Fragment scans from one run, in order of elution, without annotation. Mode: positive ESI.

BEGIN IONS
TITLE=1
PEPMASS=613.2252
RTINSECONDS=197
133.083 100
299.110 999
300.113 248
335.181 250
337.080 88
337.107 384
338.108 89
610.838 166
611.093 164
611.354 134
END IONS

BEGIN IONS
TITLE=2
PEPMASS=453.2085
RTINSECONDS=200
209.071 84
223.141 96
335.186 155
336.184 77
393.206 77
450.252 79
450.319 81
451.197 173
451.265 999
453.207 818
END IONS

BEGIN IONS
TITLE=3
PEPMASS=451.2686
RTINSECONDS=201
195.099 79
235.090 80
335.182 411
348.118 74
393.224 125
448.295 156
449.219 232
449.251 550
449.298 195
451.267 999
END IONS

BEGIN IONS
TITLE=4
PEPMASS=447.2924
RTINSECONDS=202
227.131 46
261.108 50
331.150 28
393.222 28
445.186 28
445.221 34
445.250 57
445.291 38
445.351 28
447.293 999
END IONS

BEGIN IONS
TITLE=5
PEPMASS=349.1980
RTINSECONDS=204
99.038 69
155.105 64
173.112 155
207.106 56
258.102 93
275.126 57
293.217 64
304.159 68
347.147 754
349.197 999
END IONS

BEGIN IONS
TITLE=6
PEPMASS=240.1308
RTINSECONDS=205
105.029 188
117.087 114
163.073 999
164.077 74
END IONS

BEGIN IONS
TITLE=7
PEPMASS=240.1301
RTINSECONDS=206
105.029 230
117.087 118
163.073 999
164.076 78
END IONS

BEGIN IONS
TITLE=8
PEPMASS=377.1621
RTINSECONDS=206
149.058 77
197.082 138
255.056 52
258.100 999
259.103 116
277.158 47
295.084 42
343.208 75
355.112 41
375.181 72
END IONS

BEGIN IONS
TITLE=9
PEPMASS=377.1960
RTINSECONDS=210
132.004 65
149.055 121
150.063 136
167.025 84
217.968 67
221.150 75
261.104 127
375.206 185
375.240 91
377.195 999
END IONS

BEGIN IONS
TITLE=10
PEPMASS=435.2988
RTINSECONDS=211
149.056 154
153.090 225
233.075 233
255.227 166
260.110 182
261.110 201
317.143 197
377.159 715
378.158 308
433.256 999
END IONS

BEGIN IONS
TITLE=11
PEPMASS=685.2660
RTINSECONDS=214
111.083 130
265.121 132
351.204 108
353.230 441
367.173 145
371.145 100
489.261 105
683.323 201
683.350 176
685.269 999
END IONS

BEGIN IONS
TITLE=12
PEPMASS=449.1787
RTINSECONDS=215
133.062 55
249.144 32
259.096 30
293.172 39
331.184 38
350.182 30
447.206 49
447.241 70
447.280 83
449.177 999
END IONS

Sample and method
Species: Homo sapiens
Instrument: maXis
Study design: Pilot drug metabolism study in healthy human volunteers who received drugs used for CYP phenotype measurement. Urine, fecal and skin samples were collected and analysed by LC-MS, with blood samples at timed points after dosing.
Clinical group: healthy
Material: skin
Study: DrugMetabolism
